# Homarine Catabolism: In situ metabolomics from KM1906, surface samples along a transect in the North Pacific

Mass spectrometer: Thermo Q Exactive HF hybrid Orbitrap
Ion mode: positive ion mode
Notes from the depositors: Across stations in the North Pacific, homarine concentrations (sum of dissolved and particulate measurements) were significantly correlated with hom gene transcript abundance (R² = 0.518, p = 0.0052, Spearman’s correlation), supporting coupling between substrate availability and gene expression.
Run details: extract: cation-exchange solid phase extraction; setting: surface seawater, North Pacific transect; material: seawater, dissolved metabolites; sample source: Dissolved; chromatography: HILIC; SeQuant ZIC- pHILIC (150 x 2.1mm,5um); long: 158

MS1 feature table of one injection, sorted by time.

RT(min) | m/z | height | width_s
6.41 | 160.023 | 1.8e4 | 30
6.41 | 262.238 | 1.5e4 | 41
6.41 | 302.306 | 1.5e4 | 44
6.43 | 352.047 | 2.8e4 | 30
6.43 | 163.050 | 2.5e4 | 29
6.43 | 115.087 | 1.7e4 | 55
6.44 | 191.128 | 2.2e4 | 73
6.44 | 100.040 | 1.9e4 | 66
6.44 | 157.170 | 1.8e4 | 27
6.44 | 278.203 | 1.6e4 | 17
6.44 | 268.154 | 1.5e4 | 27
6.46 | 228.123 | 2.0e4 | 53
6.46 | 180.982 | 1.5e4 | 41
6.49 | 128.071 | 2.0e4 | 29
6.49 | 104.037 | 1.8e4 | 24
6.49 | 126.128 | 1.7e4 | 25
6.50 | 213.114 | 1.6e4 | 36
6.50 | 146.081 | 1.6e4 | 52
6.50 | 227.212 | 1.6e4 | 15
6.50 | 174.185 | 1.6e4 | 8
6.55 | 304.248 | 2.5e4 | 92
6.55 | 131.163 | 1.6e4 | 17
6.55 | 211.169 | 1.5e4 | 13
6.57 | 125.091 | 5.0e4 | 293
6.57 | 188.032 | 3.3e4 | 31
6.57 | 469.939 | 2.2e4 | 63
6.57 | 160.097 | 2.0e4 | 57
6.57 | 181.015 | 2.0e4 | 47
6.57 | 182.103 | 1.9e4 | 39
6.57 | 216.159 | 1.8e4 | 34
6.57 | 194.998 | 1.6e4 | 27
6.58 | 330.264 | 2.5e4 | 40
6.58 | 401.887 | 2.1e4 | 51
6.60 | 141.091 | 2.5e4 | 19
6.60 | 183.149 | 1.8e4 | 70
6.60 | 126.092 | 1.7e4 | 63
6.60 | 213.160 | 1.7e4 | 46
6.60 | 185.154 | 1.5e4 | 17
6.61 | 306.181 | 1.7e4 | 34
6.61 | 171.186 | 1.5e4 | 8
6.63 | 188.128 | 2.3e4 | 65
6.63 | 180.102 | 2.0e4 | 70
6.63 | 322.910 | 1.9e4 | 26
6.64 | 153.077 | 1.8e4 | 55
6.64 | 297.041 | 1.6e4 | 19
6.66 | 166.050 | 5.5e4 | 40
6.66 | 132.066 | 2.0e4 | 33
6.66 | 366.373 | 1.8e4 | 29
6.66 | 166.975 | 1.8e4 | 12
6.66 | 275.176 | 1.7e4 | 8
6.68 | 211.108 | 4.7e4 | 40
6.68 | 152.128 | 1.7e4 | 43
6.68 | 226.107 | 1.5e4 | 19
6.68 | 122.072 | 1.5e4 | 23
6.68 | 168.066 | 1.5e4 | 20
6.69 | 133.097 | 2.5e4 | 24
6.69 | 438.379 | 1.6e4 | 27
6.69 | 168.123 | 1.6e4 | 11
6.69 | 78.956 | 1.5e4 | 25
6.69 | 475.298 | 1.5e4 | 23
6.69 | 185.117 | 1.5e4 | 18
6.71 | 234.918 | 2.1e4 | 19
6.71 | 127.112 | 1.5e4 | 25
6.71 | 259.170 | 1.5e4 | 18
6.74 | 148.039 | 3.2e4 | 39
6.74 | 137.107 | 2.0e4 | 29
6.74 | 124.040 | 1.5e4 | 23
6.75 | 140.082 | 1.6e4 | 8
6.77 | 98.090 | 2.7e4 | 5
6.79 | 144.102 | 4.9e4 | 25
6.80 | 142.086 | 2.8e4 | 52
6.80 | 216.160 | 2.1e4 | 6
6.82 | 394.353 | 1.6e4 | 10
6.82 | 180.066 | 1.5e4 | 11
6.85 | 314.147 | 2.5e4 | 93
6.85 | 202.217 | 1.6e4 | 11
6.87 | 174.060 | 4.0e4 | 28
6.87 | 425.267 | 2.2e4 | 73
6.88 | 419.946 | 1.9e4 | 12
6.88 | 168.158 | 1.6e4 | 37
6.90 | 183.169 | 1.7e4 | 20
6.90 | 144.081 | 1.5e4 | 9
6.91 | 330.959 | 1.9e4 | 20
6.91 | 196.081 | 1.6e4 | 9
6.93 | 269.057 | 5.3e4 | 28
6.93 | 198.113 | 2.1e4 | 9
6.93 | 164.971 | 1.5e4 | 11
6.96 | 468.973 | 4.2e4 | 26
6.96 | 115.076 | 2.1e4 | 23
6.96 | 131.163 | 1.5e4 | 13
6.98 | 162.113 | 2.8e4 | 30
6.98 | 446.991 | 2.3e4 | 22
6.98 | 492.049 | 2.0e4 | 15
6.98 | 202.144 | 1.7e4 | 13
6.98 | 88.096 | 1.7e4 | 32
6.99 | 98.091 | 3.2e4 | 9
6.99 | 126.075 | 2.2e4 | 63
6.99 | 103.051 | 2.0e4 | 18
7.02 | 285.973 | 4.5e4 | 33
7.02 | 523.921 | 2.1e4 | 25
